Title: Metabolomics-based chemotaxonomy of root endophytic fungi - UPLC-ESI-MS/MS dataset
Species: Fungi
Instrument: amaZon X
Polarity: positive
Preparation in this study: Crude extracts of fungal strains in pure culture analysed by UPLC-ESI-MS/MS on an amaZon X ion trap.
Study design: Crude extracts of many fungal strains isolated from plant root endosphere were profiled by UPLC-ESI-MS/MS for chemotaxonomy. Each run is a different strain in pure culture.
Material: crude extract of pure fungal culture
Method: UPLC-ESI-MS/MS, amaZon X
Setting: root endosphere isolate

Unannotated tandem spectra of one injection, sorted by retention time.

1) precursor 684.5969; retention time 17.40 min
     peak_mz    Rel. Int.
    268.9469        0.052
    270.0080        0.013
    270.9604        0.017
    284.9917        0.023
    295.0613        0.013
    324.9536        0.040
    326.9794        0.018
    343.9316        0.010
    355.0286        0.198
    356.0178        0.070
    356.9930        0.034
    359.0157        0.058
    359.3087        0.012
    360.0396        0.046
    360.3940        0.019
    360.9025        0.014
    361.1430        0.012
    361.8835        0.014
    363.1135        0.013
    363.7419        0.013
    364.2648        0.013
    374.0522        0.016
    374.8118        0.022
    375.1880        0.035
    376.1473        0.016
    393.6831        0.010
    428.3189        0.016
    429.0428        1.000
    430.0503        0.276
    431.0343        0.110
    444.9619        0.012
    619.4910        0.011
    668.3217        0.011
    670.5848        0.018

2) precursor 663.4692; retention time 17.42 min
     peak_mz    Rel. Int.
    405.1033        0.011
    407.2671        0.011
    447.6988        0.010
    489.4145        0.010
    490.3944        0.016
    495.2693        0.271
    496.2710        0.159
    501.1782        0.014
    505.2095        0.013
    543.4242        0.032
    551.2883        0.846
    551.7962        0.016
    552.2511        0.284
    552.8690        0.011
    553.3480        0.026
    572.6274        0.015
    607.3083        1.000
    607.7919        0.014
    608.0132        0.030
    608.2991        0.307
    608.8506        0.016
    644.2214        0.015
    644.7411        0.014
    647.0229        0.012
    647.3890        0.011
    649.9280        0.010
    651.1537        0.019
    651.5512        0.013
    651.9670        0.015

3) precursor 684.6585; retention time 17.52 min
     peak_mz    Rel. Int.
    268.9572        0.071
    285.0381        0.027
    285.9318        0.013
    295.0604        0.016
    296.1720        0.019
    324.9569        0.049
    325.9042        0.021
    327.0023        0.022
    355.0015        0.177
    356.0400        0.069
    357.0838        0.021
    358.9376        0.077
    359.7915        0.042
    360.2470        0.028
    360.9053        0.040
    361.4460        0.022
    361.8725        0.029
    362.0458        0.015
    362.8194        0.016
    363.9364        0.017
    369.3452        0.015
    373.7074        0.023
    374.0107        0.014
    374.7841        0.030
    375.1982        0.032
    377.1491        0.016
    393.1078        0.014
    393.4084        0.015
    393.9228        0.033
    429.0290        1.000
    430.0441        0.210
    431.0073        0.167
    473.8719        0.014
    530.9779        0.015
    657.7140        0.014
    665.1810        0.016

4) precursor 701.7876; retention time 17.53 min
     peak_mz    Rel. Int.
    233.1568        1.000
    290.9729        0.259
    320.1177        0.222
    356.0845        0.180
    371.0516        0.208
    404.9316        0.215
    407.1754        0.244
    425.2811        0.250
    445.6815        0.199
    447.3574        0.225
    476.2727        0.205
    505.2738        0.270
    539.5883        0.214
    540.2675        0.207
    555.4106        0.177
    588.3148        0.218
    613.9206        0.177
    616.3815        0.272
    655.2570        0.202
    656.4440        0.186
    657.2669        0.288
    665.2698        0.210
    679.4362        0.249
    683.3245        0.193
    684.4423        0.254
    690.2094        0.198

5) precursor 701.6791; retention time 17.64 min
     peak_mz    Rel. Int.
    233.1481        0.949
    291.0896        0.834
    329.0536        0.508
    349.1815        0.595
    357.3353        0.442
    367.3693        0.489
    387.1487        0.410
    406.1982        0.481
    425.2592        0.427
    445.3057        0.394
    445.9980        0.405
    447.3760        0.462
    465.1320        0.395
    473.4598        0.447
    503.3023        0.975
    541.2516        0.597
    552.5332        0.460
    577.2410        0.524
    588.2734        0.658
    603.3283        0.435
    635.3742        0.407
    656.5721        0.431
    665.6075        0.500
    673.4329        0.458
    673.9740        0.402
    675.6293        0.393
    679.3353        0.520
    682.2835        1.000
    682.7131        0.439
    683.5100        0.474
    684.4843        0.411
    685.0866        0.552
    685.4042        0.361

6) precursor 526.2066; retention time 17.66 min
     peak_mz    Rel. Int.
    177.0823        0.055
    178.1540        0.021
    239.1762        0.026
    240.8410        0.019
    256.2215        0.031
    268.2584        0.034
    270.3256        0.056
    282.3327        0.019
    283.1924        0.098
    306.7920        0.086
    308.8196        0.031
    316.3384        0.020
    327.1593        0.926
    328.1483        0.120
    358.8839        0.023
    374.8028        0.033
    381.3036        0.020
    386.8568        0.025
    388.7677        0.039
    390.7422        0.024
    421.2847        0.057
    456.6673        0.094
    478.2766        0.020
    479.2839        0.025
    480.0295        0.021
    481.6527        0.021
    497.8008        0.020
    506.0570        0.024
    506.4779        0.077
    507.4010        0.166
    508.0305        0.028
    508.4153        0.087
    509.0118        0.341
    509.3296        1.000
    509.9239        0.032
    510.3476        0.206

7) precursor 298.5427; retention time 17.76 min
     peak_mz    Rel. Int.
    130.0215        0.143
    133.0374        0.251
    162.9906        0.244
    187.0529        0.231
    193.2404        0.177
    197.1783        0.130
    219.0921        0.155
    228.2230        0.174
    238.1786        0.185
    241.2994        0.165
    245.2720        0.186
    250.7631        0.521
    252.0953        0.203
    252.7542        1.000
    253.1819        0.138
    254.1467        0.217
    254.7173        0.361
    255.3028        0.214
    261.3026        0.151
    275.1810        0.390
    279.3071        0.179
    279.9342        0.231
    280.8983        0.462
    282.2544        0.560
    294.1790        0.152
    296.3592        0.187

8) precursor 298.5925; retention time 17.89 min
     peak_mz    Rel. Int.
    101.0840        0.200
    133.0674        0.532
    147.0115        0.290
    186.0845        0.221
    186.9154        0.184
    204.7719        0.379
    206.9593        0.170
    243.7285        0.219
    250.8607        0.256
    252.7215        0.533
    253.1202        0.205
    268.2178        0.237
    274.7092        0.251
    275.2664        0.207
    275.7568        0.524
    277.0534        0.198
    279.1640        1.000
    279.9905        0.204
    280.3137        0.179
    281.1769        0.417
    283.1057        0.227
    296.7646        0.333

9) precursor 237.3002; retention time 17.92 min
     peak_mz    Rel. Int.
    102.0586        0.026
    107.9667        0.054
    118.0362        1.000
    135.1099        0.012
    149.9713        0.104
    159.0565        0.017
    175.0769        0.014
    177.0199        0.083
    189.1008        0.020
    190.1588        0.022
    191.0293        0.011
    193.9723        0.011
    195.0354        0.150
    203.0383        0.023
    215.8972        0.012

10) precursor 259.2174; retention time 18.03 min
     peak_mz    Rel. Int.
    103.1157        0.026
    108.1443        0.045
    122.9670        0.026
    123.1168        0.018
    132.8969        0.038
    159.1154        0.027
    171.1779        0.034
    173.9471        1.000
    186.0207        0.018
    187.0102        0.062
    197.2093        0.023
    201.0557        0.023
    203.1155        0.043
    212.2094        0.034
    213.0094        0.048
    217.8964        0.022
    230.2845        0.216
    231.0798        0.054
    234.8373        0.167
    235.8187        0.193
    239.0219        0.074
    240.1745        0.198
    240.9400        0.060
    241.8283        0.058
    243.8675        0.156
    253.9285        0.018

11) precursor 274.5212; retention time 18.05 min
     peak_mz    Rel. Int.
    102.1200        0.251
    106.1239        0.215
    122.0837        0.049
    144.1129        0.161
    145.0596        0.051
    157.8968        0.103
    190.0453        0.057
    228.0931        0.071
    230.2089        0.022
    233.8044        0.060
    245.3063        0.060
    249.8009        0.060
    250.7582        0.060
    251.8345        0.202
    252.8976        0.049
    255.2671        0.156
    255.8239        0.052
    256.2670        1.000
    256.8106        0.022
    257.2093        0.159

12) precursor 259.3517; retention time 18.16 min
     peak_mz    Rel. Int.
    100.1394        0.074
    102.0842        0.105
    149.1780        0.125
    155.0844        0.106
    164.8971        0.049
    173.0226        0.070
    173.9345        1.000
    186.9928        0.074
    189.1154        0.218
    201.2409        0.069
    213.1800        0.096
    215.0843        0.089
    216.8800        0.238
    217.7793        0.150
    231.9594        0.063
    234.8668        0.193
    235.8250        0.590
    236.9091        0.083
    239.9738        0.257
    240.2351        0.108
    240.7550        0.149
    241.8122        0.428
    251.2523        0.073

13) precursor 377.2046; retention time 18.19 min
     peak_mz    Rel. Int.
    133.1112        0.109
    157.1255        0.069
    159.0879        0.105
    163.0558        0.060
    171.1922        0.073
    183.0865        0.047
    195.1007        0.304
    197.0833        0.055
    199.0187        0.047
    209.1500        0.080
    225.0529        0.056
    227.2327        0.070
    249.1259        0.148
    250.1900        0.130
    251.1640        1.000
    252.1799        0.248
    253.2153        0.065
    256.2624        0.049
    277.0830        0.064
    281.2885        0.068
    283.0902        0.056
    291.1202        0.045
    293.1493        0.084
    293.3419        0.059
    294.1589        0.062
    297.3348        0.055
    332.1847        0.083
    332.8885        0.065
    334.8492        0.044
    336.0615        0.085
    357.0105        0.071
    358.1794        0.073
    359.7018        0.049
    360.1934        0.080
    360.8281        0.078
    361.1873        0.087

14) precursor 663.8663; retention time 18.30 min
     peak_mz    Rel. Int.
    291.2405        0.029
    336.1516        0.079
    374.9905        0.031
    495.2616        0.192
    496.2406        0.101
    497.2537        0.042
    499.4559        0.025
    512.9593        0.025
    543.3735        1.000
    544.3602        0.313
    546.2010        0.030
    550.2072        0.033
    551.3069        0.575
    552.2618        0.323
    553.2880        0.066
    563.5883        0.032
    584.4216        0.044
    588.5349        0.037
    597.5115        0.025
    604.5369        0.045
    606.9454        0.079
    607.3093        0.925
    608.3162        0.308
    609.4348        0.034
    617.7048        0.028
    618.6426        0.045
    622.2943        0.029
    625.6193        0.058
    639.3811        0.040
    644.4600        0.025
    645.4154        0.085
    646.0289        0.041
    646.5336        0.032
    646.9866        0.027
    647.5078        0.036
    651.2416        0.024

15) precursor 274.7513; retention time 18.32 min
     peak_mz    Rel. Int.
    143.1732        0.078
    144.0256        0.443
    144.9905        0.149
    157.9113        0.248
    163.0656        0.086
    221.0772        0.130
    228.1157        0.136
    233.7400        0.090
    247.2371        0.080
    249.9279        0.073
    250.8124        0.088
    252.8799        0.084
    253.8319        0.063
    255.1773        0.342
    256.2205        1.000
    257.2024        0.099

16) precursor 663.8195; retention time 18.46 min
     peak_mz    Rel. Int.
    449.3187        0.038
    495.2368        0.189
    496.2488        0.181
    497.2848        0.037
    499.2407        0.027
    512.8031        0.029
    514.6780        0.025
    523.4830        0.025
    527.3657        0.028
    543.3561        0.808
    544.3660        0.248
    545.2653        0.059
    549.2366        0.083
    550.8099        0.066
    551.2770        0.823
    552.2868        0.248
    553.2356        0.055
    564.6216        0.036
    583.1304        0.030
    584.4415        0.028
    587.1523        0.028
    607.3107        1.000
    608.0016        0.071
    608.3372        0.294
    616.5822        0.040
    617.4489        0.039
    636.1781        0.034
    642.3355        0.026
    642.8388        0.027
    645.1027        0.065
    647.2833        0.065
    647.8373        0.027
    649.9911        0.038
    652.2899        0.035
    652.7731        0.028
    661.8398        0.038

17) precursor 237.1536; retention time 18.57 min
     peak_mz    Rel. Int.
    108.0467        0.068
    118.0582        1.000
    135.9781        0.014
    149.9802        0.116
    159.1082        0.012
    175.1148        0.015
    176.0805        0.021
    177.1106        0.058
    184.9475        0.016
    195.0189        0.211
    216.9886        0.042
    219.0105        0.016

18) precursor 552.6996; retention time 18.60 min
     peak_mz    Rel. Int.
    359.8607        0.126
    361.8558        1.000
    362.8959        0.169
    469.7032        0.071
    471.7106        0.093
    473.0708        0.058
    473.3116        0.062
    474.2922        0.064
    475.3343        0.060
    475.7852        0.082
    489.6536        0.058
    490.3007        0.162
    490.8561        0.129
    491.1642        0.079
    491.8649        0.125
    492.3408        0.115
    492.5677        0.068
    492.9721        0.132
    493.2936        0.101
    493.7885        0.147
    494.2933        0.121
    496.6784        0.067
    501.1172        0.055
    501.9624        0.079
    505.7375        0.066
    507.6652        0.070
    515.0794        0.064
    522.7331        0.071
    523.4444        0.202
    523.6863        0.073
    524.0069        0.059
    525.1527        0.060
    528.6278        0.060
    529.0302        0.056
    533.4841        0.075
    550.7290        0.068

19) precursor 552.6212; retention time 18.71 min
     peak_mz    Rel. Int.
    289.8333        0.064
    359.8823        0.132
    361.8838        1.000
    362.8899        0.189
    471.6950        0.123
    472.6646        0.083
    473.4999        0.137
    473.8445        0.089
    474.3244        0.065
    475.0435        0.063
    475.7765        0.063
    479.1364        0.069
    489.0703        0.066
    491.1063        0.135
    492.0181        0.175
    492.3535        0.138
    492.7233        0.179
    493.5344        0.090
    494.2310        0.078
    495.3017        0.097
    495.5551        0.063
    496.0926        0.146
    497.1173        0.074
    497.7590        0.095
    498.3678        0.084
    498.8187        0.078
    499.2667        0.070
    506.0479        0.084
    507.6968        0.066
    508.3259        0.106
    522.9308        0.089
    523.1880        0.114
    523.7070        0.146
    524.0094        0.112
    532.0623        0.066
    533.5184        0.066

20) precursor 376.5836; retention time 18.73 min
     peak_mz    Rel. Int.
    133.0938        0.064
    155.0429        0.064
    157.1030        0.110
    159.1292        0.163
    169.1208        0.081
    171.0606        0.146
    183.1606        0.046
    195.1283        0.177
    197.0858        0.092
    199.0238        0.063
    209.0855        0.055
    211.1250        0.044
    224.1085        0.083
    235.0939        0.056
    236.0219        0.061
    249.1532        0.071
    251.1469        1.000
    252.1489        0.224
    253.1936        0.053
    265.2100        0.047
    305.2632        0.056
    328.8878        0.045
    332.8552        0.096
    333.8841        0.067
    334.1239        0.145
    338.6783        0.073
    340.1752        0.050
    347.9395        0.050
    352.7801        0.054
    356.9878        0.072
    357.2542        0.051
    361.2637        0.159
    365.8366        0.052
    366.3348        0.044
    373.2714        0.058
    374.4324        0.059

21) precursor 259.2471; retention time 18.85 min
     peak_mz    Rel. Int.
    101.0201        0.072
    102.0219        0.058
    106.0843        0.075
    108.1151        0.037
    129.0251        0.105
    173.9494        1.000
    200.0677        0.120
    207.0840        0.057
    210.9279        0.077
    212.9291        0.251
    215.0533        0.070
    217.0115        0.576
    217.9742        0.085
    230.2323        0.161
    230.8399        0.150
    231.0447        0.165
    231.8740        0.046
    235.7887        0.875
    236.2336        0.092
    236.7360        0.090
    237.7433        0.075
    239.0384        0.196
    239.8356        0.057
    240.1787        0.093
    240.8658        0.099
    241.8857        0.312
    242.8031        0.134
    243.3034        0.052
    244.9283        0.043
    249.7405        0.053

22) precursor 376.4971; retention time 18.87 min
     peak_mz    Rel. Int.
    108.9902        0.054
    135.1399        0.060
    141.0387        0.059
    143.0953        0.074
    154.9905        0.104
    157.1514        0.123
    159.0585        0.085
    171.1201        0.209
    181.0565        0.049
    183.1364        0.050
    193.0954        0.054
    196.1721        0.059
    197.1374        0.244
    209.0935        0.068
    211.0839        0.064
    223.1718        0.099
    225.0617        0.066
    234.9596        0.054
    245.1488        0.051
    249.1390        0.121
    251.1449        1.000
    252.0951        0.194
    278.9302        0.068
    293.1846        0.095
    310.0422        0.056
    332.8971        0.099
    335.1393        0.055
    341.1692        0.051
    347.9290        0.100
    348.8696        0.051
    351.8412        0.081
    357.1532        0.062
    359.3681        0.051
    361.2039        0.083
    363.2197        0.075
    373.9936        0.053

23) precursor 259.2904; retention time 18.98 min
     peak_mz    Rel. Int.
    130.0525        0.053
    171.1461        0.062
    173.0836        0.210
    174.0190        1.000
    187.0718        0.118
    197.0825        0.068
    201.8663        0.053
    203.0861        0.103
    213.1226        0.115
    213.8655        0.072
    214.8345        0.103
    215.0921        0.083
    216.9578        0.165
    224.8667        0.193
    235.8379        0.825
    236.8598        0.082
    238.7352        0.121
    239.0601        0.060
    239.9877        0.298
    241.0450        0.061
    241.7369        0.213
    248.7723        0.094
    256.9216        0.088

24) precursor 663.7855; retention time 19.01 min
     peak_mz    Rel. Int.
    336.1564        0.028
    427.1783        0.022
    495.2421        0.164
    496.2125        0.142
    497.1950        0.031
    525.1155        0.021
    543.5065        0.028
    551.2894        0.649
    552.2427        0.221
    553.4061        0.023
    564.5521        0.022
    564.8109        0.030
    569.7972        0.042
    571.6445        0.026
    573.3979        0.023
    597.4064        0.033
    600.5841        0.029
    602.8584        0.026
    603.3875        0.036
    605.6167        0.024
    607.3148        1.000
    608.2753        0.130
    609.3348        0.030
    609.8745        0.025
    616.4222        0.044
    617.0738        0.033
    617.3837        0.024
    617.6373        0.096
    618.1365        0.024
    618.5272        0.030
    619.0252        0.029
    640.2430        0.025
    642.2717        0.027
    644.5538        0.022
    645.9273        0.022
    647.3743        0.034

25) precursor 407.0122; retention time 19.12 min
     peak_mz    Rel. Int.
    133.0960        0.071
    159.0443        0.027
    175.0416        0.025
    177.1786        0.093
    189.1317        0.031
    199.0022        0.423
    200.9946        0.090
    201.2056        0.025
    210.9267        0.028
    213.0134        0.164
    214.9604        0.027
    225.0030        0.026
    239.1026        0.046
    253.0775        0.023
    255.1287        0.042
    267.0138        0.093
    268.9833        0.024
    279.1154        0.034
    281.0752        0.132
    283.0545        0.092
    293.1015        0.041
    309.1166        0.032
    335.1409        0.029
    358.9496        0.026
    359.2080        0.046
    361.1476        0.266
    362.1391        0.056
    371.1799        0.052
    377.1768        0.098
    379.1964        0.185
    380.1735        0.046
    387.1646        0.744
    388.1241        0.147
    389.1248        1.000
    390.1562        0.304
    391.3657        0.023

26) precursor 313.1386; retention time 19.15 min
     peak_mz    Rel. Int.
    109.0569        0.299
    111.1460        0.187
    121.1467        0.281
    123.1417        0.954
    125.1152        0.183
    127.0530        0.260
    135.0783        0.296
    137.0834        0.467
    149.1154        0.299
    177.0528        0.131
    189.0845        0.191
    191.1468        0.277
    212.0843        0.152
    221.0219        0.166
    225.1790        0.337
    227.1479        0.240
    228.0526        0.194
    230.8612        0.244
    233.0532        0.513
    237.2220        0.612
    253.1956        0.252
    255.0843        0.227
    256.9601        0.172
    267.0606        0.573
    267.2670        1.000
    278.8030        0.214
    289.7443        0.379
    290.1787        0.511
    292.8390        0.534
    293.2140        0.599
    295.0537        0.297
    295.3412        0.210
    295.8345        0.241
    296.2184        0.297
    308.9954        0.140
    310.1780        0.135

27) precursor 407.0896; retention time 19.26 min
     peak_mz    Rel. Int.
    121.1135        0.185
    133.0744        0.145
    140.1469        0.095
    159.0835        0.132
    171.0428        0.106
    177.1829        0.254
    189.9906        0.070
    198.9771        0.484
    199.8736        0.079
    201.0068        0.117
    211.0566        0.242
    212.9784        0.212
    214.9793        0.185
    219.0531        0.081
    241.0228        0.069
    268.0868        0.178
    279.1384        0.077
    280.8584        0.186
    281.1777        0.123
    283.0734        0.153
    285.3033        0.093
    293.0300        0.099
    330.7407        0.136
    334.7413        0.106
    336.9925        0.091
    341.9282        0.073
    349.0967        0.080
    349.8069        0.098
    351.8523        0.129
    358.9160        0.096
    361.0879        0.202
    379.0840        0.130
    387.1222        0.897
    388.1793        0.452
    389.1505        1.000
    390.2075        0.226

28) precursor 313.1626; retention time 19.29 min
     peak_mz    Rel. Int.
    109.1469        0.347
    112.8971        0.079
    120.9885        0.076
    123.1632        1.000
    135.1151        0.089
    137.1470        0.462
    149.0532        0.494
    159.1156        0.115
    171.0531        0.142
    173.1785        0.134
    179.0869        0.330
    185.0842        0.096
    186.9590        0.141
    189.0844        0.086
    211.0636        0.131
    211.2331        0.150
    219.2093        0.066
    220.8344        0.472
    227.2401        0.072
    233.1021        0.286
    237.0564        0.138
    255.1778        0.174
    257.2350        0.559
    258.3031        0.165
    275.1158        0.207
    284.3329        0.083
    288.2972        0.141
    295.1588        0.350
    309.2725        0.123

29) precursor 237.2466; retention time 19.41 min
     peak_mz    Rel. Int.
    102.0747        0.078
    107.9869        0.020
    118.0514        1.000
    121.0836        0.021
    132.9592        0.021
    134.1415        0.012
    134.9594        0.032
    136.0257        0.032
    146.9902        0.042
    150.0016        0.110
    161.0532        0.027
    162.9593        0.019
    167.1470        0.012
    176.9935        0.143
    177.9083        0.063
    179.0845        0.020
    191.2186        0.067
    194.9950        0.210
    203.0218        0.050
    207.0117        0.048
    210.8662        0.015
    217.1053        0.064
    217.8967        0.029
    219.0853        0.107
    227.8032        0.126

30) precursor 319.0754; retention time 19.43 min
     peak_mz    Rel. Int.
    109.0529        0.038
    123.1131        0.052
    151.1786        0.055
    161.0659        0.067
    188.9513        0.059
    205.0235        0.081
    213.0983        0.062
    217.0439        0.119
    220.1776        0.037
    221.0216        0.074
    226.0534        0.064
    228.0215        0.042
    229.2092        0.040
    231.0438        0.354
    249.0858        0.078
    255.0598        0.110
    256.1219        0.038
    257.2072        0.088
    265.0532        0.059
    266.9791        0.073
    267.9615        0.122
    270.8969        0.033
    272.1156        0.040
    273.7719        0.043
    283.1450        0.671
    284.0367        0.090
    294.8436        0.043
    295.8605        0.082
    296.9640        0.061
    297.8275        0.046
    299.3105        0.580
    299.6913        0.043
    300.1368        0.137
    301.0856        1.000
    301.7759        0.052
    302.0746        0.142
